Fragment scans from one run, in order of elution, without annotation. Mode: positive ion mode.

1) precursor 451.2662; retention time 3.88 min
89.0606 62
93.0690 76
117.0891 60
133.0772 68
181.1286 79
185.0822 49
188.1109 63
211.1314 54
213.1255 41
231.1378 62
235.1326 74
238.1361 60
243.1616 38
249.0794 52
253.1415 48
282.1118 43
284.9505 63
285.0833 48
321.1314 57
333.1834 53
334.1693 62
335.1926 47
336.0173 54
336.1859 100
363.1078 52
363.2184 66
375.1883 47
393.2038 73
394.2166 39
407.2289 48
409.0567 60
411.0483 44
431.2225 53
437.2476 53
449.2173 80
449.3120 52

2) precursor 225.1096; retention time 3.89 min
97.1008 10
99.0388 7
105.0366 2
116.0027 7
178.0797 13
178.1170 6
184.9623 8
205.1950 5
209.1907 8
225.1121 100

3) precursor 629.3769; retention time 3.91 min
83.0489 6
89.0557 5
107.0466 6
134.0927 5
151.0909 4
163.0936 5
173.0990 5
177.0540 6
177.1194 9
193.1213 4
215.1272 100
216.1311 22
239.1490 4
248.1436 5
257.1263 6
259.1536 25
260.1521 8
265.1066 4
303.1792 18
304.1775 5
309.1618 6
312.6931 6
329.1874 5
337.1006 5
340.1316 5
347.2029 11
349.1802 5
407.2249 4
417.2447 4
435.2554 10
479.2840 11
517.3190 4
523.3057 4
611.3607 38
612.3607 7
629.3760 17

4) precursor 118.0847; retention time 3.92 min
117.0601 24
118.0850 100
118.1205 18

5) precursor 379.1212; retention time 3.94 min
99.0392 23
104.9655 20
105.0671 19
107.0839 22
127.0724 31
131.0472 20
139.0720 31
173.0939 30
183.1094 26
189.0959 19
201.1553 16
207.1407 25
217.1473 51
240.0715 17
246.8444 10
267.1629 25
291.1956 10
297.1486 16
297.1842 6
310.1422 31
343.2094 22
344.2697 16
359.2640 21
360.2456 16
361.2358 18
361.2716 16
363.2419 18
377.1945 50
377.2561 13
379.1222 100

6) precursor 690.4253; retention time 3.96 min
89.0601 7
99.0423 4
105.0716 7
143.1073 5
161.0978 6
177.1165 6
179.1049 5
183.1174 5
189.1110 9
193.1286 5
198.1165 6
215.1262 100
216.1278 18
219.1048 5
221.1364 13
227.0985 4
241.1454 9
259.1516 39
260.1553 8
277.1835 5
285.1636 6
303.1790 14
342.2013 5
347.1955 7
365.1390 7
373.2147 5
377.1978 7
413.2250 7
486.2532 5
523.3087 6
549.3364 7
655.3893 6
671.3002 6
673.4036 5
674.4384 5
690.4294 88

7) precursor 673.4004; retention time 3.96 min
133.0850 9
157.0980 5
169.0988 8
175.0737 9
175.1124 5
177.0607 7
191.0849 6
193.1247 4
215.1271 100
216.1332 9
224.1498 6
232.0702 4
241.1447 5
246.1554 5
251.1141 5
259.1490 18
263.1410 5
267.0861 5
303.1889 10
309.1987 5
313.1714 6
347.2052 8
351.2129 4
355.1123 5
371.2297 5
405.2092 5
431.2634 5
475.2877 4
479.3050 5
505.1561 5
541.3176 4
625.3582 4
655.3863 18
664.0846 4
671.2399 4
673.4025 19

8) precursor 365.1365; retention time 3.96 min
113.1303 37
196.0857 72
216.0107 50
226.0594 57
239.1090 49
241.1204 49
243.0971 47
247.0528 28
252.0511 39
259.1529 19
265.1759 61
293.2191 31
299.1275 69
299.1841 56
311.2200 44
319.1912 67
331.1898 23
345.1521 40
346.1529 50
363.1389 11
363.1714 100
363.2159 41
363.2533 29

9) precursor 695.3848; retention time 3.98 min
99.0449 7
115.0666 9
125.1033 5
129.0727 9
133.0990 7
149.0551 8
151.0804 9
165.1304 5
167.1041 6
169.0988 5
176.0369 8
195.1252 11
203.0685 7
219.1390 5
222.1535 7
246.0830 5
253.1581 5
261.1763 5
266.1171 6
304.1690 8
327.1896 6
331.1991 6
337.2042 6
347.1822 7
349.1944 6
351.2173 5
367.1780 7
374.1133 6
377.2034 5
390.2484 8
414.1885 5
436.2392 8
490.2781 5
519.2723 6
575.1583 6
695.3788 100

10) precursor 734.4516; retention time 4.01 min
87.0418 17
139.0802 27
149.0901 15
151.0722 18
153.0690 20
161.0622 27
161.0996 18
163.0762 29
167.1056 19
173.0926 16
177.0988 19
183.0960 30
185.1096 22
191.1031 15
195.1179 17
203.1122 19
215.1277 40
216.1315 19
229.1094 15
231.1408 18
259.1587 29
260.1618 21
273.1082 19
279.2511 22
303.1761 55
305.1664 19
309.2268 17
317.1700 16
319.1922 15
337.0902 15
337.2443 15
349.1964 26
370.2042 17
391.2258 24
415.2056 15
734.4505 100

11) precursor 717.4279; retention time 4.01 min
91.0522 24
107.0812 36
151.0736 18
163.0776 24
177.1137 30
211.1232 22
215.1279 100
219.1330 22
222.1377 23
224.1290 18
229.0578 33
230.1274 18
236.1124 24
245.1323 18
252.0858 25
263.1599 22
281.0460 24
315.1920 36
317.2198 25
329.1918 38
337.1468 20
347.2078 28
360.1306 18
367.1148 19
367.2472 18
383.2760 21
390.1965 18
397.1841 20
405.2207 19
412.2671 20
456.2436 18
539.2324 19
587.2158 19
607.3539 18
699.4445 21
717.4310 23

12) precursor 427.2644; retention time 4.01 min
107.0845 12
109.0660 22
111.0838 22
149.0892 16
160.0827 18
163.0801 22
167.0686 27
173.1311 18
191.1019 22
195.0810 24
199.0751 19
200.1275 20
225.1427 20
269.1908 19
273.0367 12
293.1630 7
293.2063 20
299.0507 11
303.1886 14
311.1784 19
312.1784 15
315.0965 19
323.2003 14
341.2353 20
347.1541 13
354.1093 18
393.2591 22
403.1834 14
425.2141 13
425.3326 5
427.2619 100

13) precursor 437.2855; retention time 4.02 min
169.0832 25
183.0931 16
189.0884 19
189.1324 13
230.1395 21
234.8395 14
241.1543 13
259.1425 15
267.1192 11
268.1544 15
273.2150 15
293.1670 17
303.1154 11
308.2138 11
310.3645 8
313.0984 16
319.1460 13
321.1746 17
326.1715 24
333.2214 12
333.3939 8
353.1591 12
365.1463 11
379.1712 12
394.8801 8
400.2543 12
403.2065 10
404.2129 14
409.1807 16
415.1077 12
420.2708 14
421.2729 14
433.0045 4
435.1649 43
435.2700 100

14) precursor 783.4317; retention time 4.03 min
95.0853 4
111.0448 6
125.0939 3
145.0924 3
149.1324 3
153.0874 7
157.1015 4
165.0969 6
175.1467 3
187.0744 3
189.0919 4
192.1527 4
212.1547 3
216.1381 6
227.1412 4
241.1448 5
259.1589 3
272.0989 3
287.1624 3
295.1953 3
313.2256 4
333.1518 4
351.2001 3
352.2240 4
353.2224 4
377.2149 3
409.2167 3
413.1880 3
460.2714 4
467.2591 4
569.1880 4
701.3293 3
780.4720 4
781.4390 4
781.4935 4
783.4383 100

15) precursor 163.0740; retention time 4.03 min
105.0336 36
131.0455 12
132.0468 6
163.0768 100

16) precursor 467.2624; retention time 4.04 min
111.0792 12
167.0530 7
175.0701 10
181.0877 10
195.1033 10
203.1301 9
225.0454 10
226.0815 11
229.1383 9
233.1236 8
251.1237 6
252.1288 9
264.1114 12
265.1016 11
280.0701 9
293.1245 9
307.1492 9
309.1665 10
310.2318 13
332.0968 7
335.1120 14
349.1778 7
351.1825 8
359.2614 7
365.1793 10
405.2307 5
409.2363 9
411.2589 6
435.2438 9
439.1016 7
451.2558 8
452.2169 5
465.1817 12
465.2414 33
465.2725 11
467.2595 100

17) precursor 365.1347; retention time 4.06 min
111.0458 10
120.0791 11
147.0819 14
155.0734 9
167.0635 10
167.0836 10
178.0654 11
187.1314 10
191.0223 17
194.1161 8
243.0635 7
260.0203 14
277.1733 10
285.0430 8
305.2363 12
307.2036 5
313.0988 11
321.1541 8
324.9984 4
330.2106 6
345.2311 9
349.1997 12
363.0997 8
363.1726 14
365.1361 100

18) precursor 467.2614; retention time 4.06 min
107.0807 10
121.0303 16
137.0565 14
185.0759 16
196.1293 7
229.2052 7
240.0845 16
247.1818 9
251.1245 61
252.1180 10
265.1453 9
266.1724 11
276.1506 7
291.1578 11
293.1319 15
309.1624 11
310.1317 14
338.2156 8
348.2082 8
349.1962 7
350.2000 7
352.0847 13
354.7039 15
356.0510 12
367.2469 7
375.2332 8
394.2776 6
398.2001 10
413.2881 15
423.2883 11
431.2486 7
433.2619 12
450.2643 10
465.2010 7
465.2554 25
467.2652 100

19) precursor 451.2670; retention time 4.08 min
143.1048 13
179.1078 10
181.0789 8
183.0674 9
183.1062 9
184.0743 7
185.1125 11
209.0761 12
209.1109 8
219.1363 8
227.1238 11
233.1244 11
235.0950 9
235.1334 7
244.1906 9
249.1532 7
251.1252 31
265.1495 7
270.1754 9
277.1179 9
277.2130 8
291.1559 9
293.1303 8
295.1534 8
310.1725 16
333.1779 11
335.1820 15
351.1351 9
369.1644 10
374.1425 11
388.2085 13
432.9982 8
433.2504 19
449.2169 22
449.2524 29
451.2665 100

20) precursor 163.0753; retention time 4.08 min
109.0305 10
131.0494 13
138.9835 15
145.1021 14
163.0727 100

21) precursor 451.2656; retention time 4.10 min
114.0940 8
133.0848 13
150.0630 6
151.0362 6
193.0821 12
197.1354 8
210.9728 11
221.1127 9
235.0833 8
239.1305 12
240.0942 12
251.1227 64
254.1363 7
259.1734 9
265.1779 9
266.1072 10
276.0844 15
279.1586 9
281.1317 8
291.1488 8
301.1668 8
305.1800 6
309.1626 21
317.1232 10
335.1825 9
336.1816 7
391.2108 7
399.2136 6
414.2125 8
415.2395 9
419.2253 6
421.2318 8
433.2509 8
449.2070 10
449.2571 13
451.2618 100

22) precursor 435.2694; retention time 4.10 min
153.0861 4
157.0819 6
197.0157 4
207.1025 10
209.1262 8
210.1428 5
215.1335 7
225.1088 7
227.1286 5
229.1507 7
251.1237 8
259.0810 7
259.1475 5
261.1091 4
265.1571 9
265.1777 6
284.0931 5
287.1200 6
291.1898 4
294.1777 7
307.1834 4
319.1482 8
375.2205 5
377.2011 7
379.2076 7
383.1373 4
391.0978 6
402.2201 4
415.2435 5
417.2174 5
426.8978 3
431.5183 3
433.2240 10
433.2557 13
433.3927 5
435.2701 100

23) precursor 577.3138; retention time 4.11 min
89.0630 14
95.0519 16
115.0726 10
115.0927 11
131.0746 15
133.0864 25
137.0599 11
153.0532 10
155.0934 10
159.1154 10
177.1105 16
206.0889 10
209.1657 10
221.1416 9
225.1687 10
227.0359 9
227.1243 9
233.0775 11
235.1296 13
259.1092 14
261.1094 23
267.1754 11
279.9629 11
281.1659 10
321.2230 19
332.2184 10
333.1568 11
337.1030 46
337.2091 11
338.1122 20
353.2173 14
369.2235 10
384.1879 10
503.3044 13
561.2747 15
577.3212 100

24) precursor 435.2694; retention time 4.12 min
122.0804 5
133.0856 4
155.0669 5
164.0760 3
175.1085 10
181.0518 5
183.0710 5
183.1007 4
199.1294 3
215.1211 3
227.1374 5
233.1588 4
233.1857 2
235.1001 5
237.1011 4
245.1993 4
251.1266 8
294.1804 4
304.1772 1
312.0916 4
317.8127 1
319.1543 7
329.2017 2
345.1153 5
373.1827 5
388.1533 4
397.2684 4
401.2096 8
402.2126 5
409.0864 4
417.2449 4
419.2257 3
433.2246 7
433.2523 16
435.2709 100

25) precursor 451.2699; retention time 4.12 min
109.0636 43
172.1038 21
183.0545 34
205.1193 21
206.9838 24
208.0700 18
221.0570 29
236.0975 21
251.1275 46
253.1161 29
259.1539 20
261.1108 36
271.0642 19
276.9564 19
288.1082 22
291.1642 16
293.1407 15
293.1800 38
309.1587 23
311.1714 15
315.0917 19
319.1217 19
323.2071 19
333.1951 13
342.1528 22
377.1890 53
389.1776 22
391.1437 15
391.2128 41
393.2283 30
416.3475 20
431.2791 18
433.2541 25
437.1777 17
437.2323 28
449.2523 100

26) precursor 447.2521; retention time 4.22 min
155.1431 5
157.0849 4
183.0693 4
185.0892 2
185.1299 3
203.0102 4
243.1543 3
247.1212 3
255.1740 4
264.0964 3
267.1097 2
271.0951 3
275.1254 5
280.1696 4
281.1006 3
289.1623 4
291.0951 3
301.1227 3
305.1534 3
324.2275 4
327.2007 4
328.0917 3
329.1979 3
331.1750 3
354.1349 3
386.0875 3
392.2531 5
400.0949 2
404.2088 3
429.2515 2
445.2154 4
445.2597 2
447.2550 100

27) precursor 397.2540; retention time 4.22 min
109.0632 34
125.0982 48
127.1158 43
143.1043 89
145.1053 36
147.1098 45
175.0432 19
181.0520 28
189.1258 53
195.1419 44
204.1128 69
209.1218 64
213.1100 33
229.1491 27
239.1114 44
245.1242 67
246.1217 100
247.1223 53
258.1636 37
278.2403 20
294.0863 75
296.2380 38
299.1720 43
301.1831 32
315.1978 62
317.1788 34
327.0979 27
328.0956 28
338.1065 34
339.1199 43
367.1526 52
377.2689 78
379.2452 29
380.2072 49
395.1593 29
395.1980 35

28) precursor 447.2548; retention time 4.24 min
95.0845 4
123.0769 4
147.1159 4
177.0908 4
185.0767 4
206.1534 4
233.0779 3
233.1082 3
244.1431 4
251.1327 5
253.1498 4
260.1146 4
261.1097 3
271.0934 4
271.1440 3
276.1618 5
283.1037 3
311.1729 3
359.0700 5
367.1119 3
385.0909 6
393.2546 5
410.2775 2
411.2394 2
411.2683 2
417.1258 3
421.2411 4
423.1576 3
429.1248 1
431.2828 3
444.2143 2
445.2171 4
447.2579 100

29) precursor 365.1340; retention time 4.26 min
125.0864 9
129.0519 6
161.0501 4
167.0693 9
173.0983 10
189.1196 6
223.0877 7
223.1411 3
226.0186 6
229.1569 4
233.1609 9
249.1435 9
267.1179 11
278.1466 6
280.2348 10
309.1452 11
317.1958 6
329.1514 5
335.2246 8
345.2174 4
345.2609 5
346.2113 7
349.2004 7
363.1742 21
365.1337 100

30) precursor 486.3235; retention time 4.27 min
125.0952 38
133.0851 51
133.1030 48
143.1057 53
175.0762 23
177.1107 48
183.1043 31
207.0445 24
238.0324 20
261.0386 30
263.0537 21
266.1407 18
267.1572 22
268.1672 31
281.1883 25
285.0453 25
292.1125 22
305.1520 23
309.1921 24
310.2001 31
325.1266 18
328.1624 18
331.1374 21
340.1321 17
341.1578 25
346.1698 29
347.1893 22
413.2796 18
442.2538 19
449.2337 19
454.2891 24
469.2946 82
470.3098 43
471.2482 23
484.3124 18
486.3256 100

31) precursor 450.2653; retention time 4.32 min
97.1018 24
123.0427 30
125.0572 30
140.0670 16
166.0947 15
195.1014 27
220.1805 33
221.1106 24
227.1277 81
229.1471 12
231.0901 30
232.0939 21
233.0764 47
235.1027 12
239.1185 16
245.1132 24
247.1228 26
248.1302 23
249.1464 31
261.0451 21
277.1790 22
305.1566 23
309.1671 25
313.1530 35
333.2008 25
335.1830 29
335.2332 28
354.2339 19
397.2213 34
405.2804 18
424.9818 17
431.2666 21
433.2129 13
447.2282 17
448.2698 16
450.2626 100

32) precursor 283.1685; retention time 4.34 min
93.0657 30
107.0222 7
107.0469 100
111.1115 11
125.0600 16
129.0914 24
135.1191 29
158.1189 11
165.1660 16
166.0929 27
171.1075 28
185.1271 19
189.1214 66
190.1269 9
205.0824 17
210.1105 18
223.1337 17
243.2317 34
247.1329 19
259.0482 21
265.1253 22
265.1574 19

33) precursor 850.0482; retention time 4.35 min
105.0687 6
149.0933 6
161.1235 7
164.9589 5
179.1030 5
181.0437 8
201.1241 8
202.1343 5
213.0463 6
216.9354 6
239.1256 6
245.9311 5
287.9901 6
295.0954 7
329.9822 6
339.1492 6
355.1513 6
375.1831 6
391.2270 7
411.3012 6
439.0675 8
440.0223 7
459.1576 8
461.9957 6
465.1426 6
523.9609 6
535.2019 6
545.2566 5
563.9683 7
636.3445 7
655.9694 7
675.9818 14
807.8516 6
807.9967 100
808.9993 27
850.0445 46

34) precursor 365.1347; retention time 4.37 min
167.0666 12
168.0702 9
177.0913 12
177.1285 8
183.1183 12
205.0617 9
237.1137 11
241.0771 16
261.2102 12
274.0082 7
287.1561 9
341.1032 9
341.1814 5
342.0675 6
345.1345 4
345.1737 11
348.1822 8
350.1924 8
361.3491 6
363.2167 30
365.1378 100

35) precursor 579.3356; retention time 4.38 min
87.0414 8
89.0589 9
117.0924 8
124.0772 10
133.0846 32
134.0896 9
173.0850 10
175.1028 7
177.1078 17
178.1152 8
180.1075 8
184.0718 7
193.1220 7
199.1253 11
201.1093 6
209.0725 10
211.0767 7
219.0854 6
235.1565 6
239.1392 6
267.1586 8
269.1224 7
293.1761 7
309.2069 6
314.1276 8
327.1827 8
345.1586 7
409.0675 6
411.2238 6
420.2674 7
423.2088 7
425.1494 8
563.3232 8
577.3255 20
577.4066 6
579.3361 100

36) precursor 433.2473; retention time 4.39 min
95.0829 32
105.0688 29
109.0649 45
121.0598 24
159.0982 27
162.0611 22
178.9998 22
181.0435 22
183.1010 21
218.1185 25
233.0762 15
237.0709 11
242.1160 23
244.1501 16
251.1312 21
279.1485 22
283.2202 18
296.1768 20
301.1535 24
312.2334 10
315.1938 17
316.0856 18
331.2078 18
378.2250 23
378.2693 19
385.1519 14
391.0850 28
398.2652 7
399.2815 21
412.1754 20
415.2286 18
415.2502 20
430.8161 10
431.1923 14
431.2373 20
433.2521 100

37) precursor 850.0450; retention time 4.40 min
113.0595 4
143.0765 4
192.1141 4
215.1094 4
215.1451 3
221.1364 3
227.9226 4
238.9631 4
253.1271 3
256.9642 4
271.1694 4
299.9274 4
310.1155 3
310.9949 4
317.9296 4
319.9225 4
333.1306 5
348.2094 4
359.9518 6
373.1454 4
382.1374 3
389.0000 4
417.1464 3
451.9500 4
465.1228 4
477.2206 4
651.6470 3
655.9579 3
666.3028 4
675.9821 14
677.0144 5
808.0026 100
809.0110 9
809.9907 4
847.2789 3
850.0486 42

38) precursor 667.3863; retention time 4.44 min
95.0847 5
133.0680 5
175.1111 7
191.0695 8
199.0713 6
209.1226 7
210.1113 6
219.0750 5
241.0795 5
247.0152 7
249.1460 7
265.1393 8
297.1103 7
306.1736 7
327.1604 5
337.1015 10
340.1796 6
351.1287 5
351.2122 6
352.1791 5
367.2003 10
379.2188 9
387.1727 5
393.2053 4
409.2148 6
467.2708 8
478.1955 5
503.3279 5
510.2856 6
511.2969 5
581.2926 10
607.2621 5
657.4047 6
665.2785 7
665.4008 5
667.3851 100

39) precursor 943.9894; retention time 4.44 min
111.0835 15
142.9509 25
143.0704 16
163.8467 16
165.0888 15
177.1133 13
187.1399 13
189.0769 17
207.1163 13
235.1338 15
238.1611 13
251.1709 13
265.1503 15
269.0814 17
275.1715 15
293.0907 14
307.1810 13
331.1933 17
355.1404 15
411.2178 13
411.2865 13
422.2755 16
432.2683 13
475.1649 15
477.2803 24
487.2098 13
496.0768 13
535.3228 16
541.3069 15
569.3144 20
601.3199 14
629.9939 13
721.3582 14
751.2787 14
828.4631 20
943.9986 100

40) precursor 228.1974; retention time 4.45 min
89.0581 44
95.0844 100
113.0586 32
115.0796 39
147.1138 45
153.1217 30
176.1500 39
181.1175 38
191.1621 42
193.1189 19
193.1630 55
209.1528 99
209.1871 37
210.1510 26
211.1321 70
211.1692 93

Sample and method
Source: Homo sapiens
Mass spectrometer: maXis
Preparation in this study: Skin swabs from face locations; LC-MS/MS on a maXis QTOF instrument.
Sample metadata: treatment: Colgate facial cleanser; material: facial skin swab; time: day 1, 0 hours after first use
Dataset: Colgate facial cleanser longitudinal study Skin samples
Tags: Facial cleanser, skin, temporal
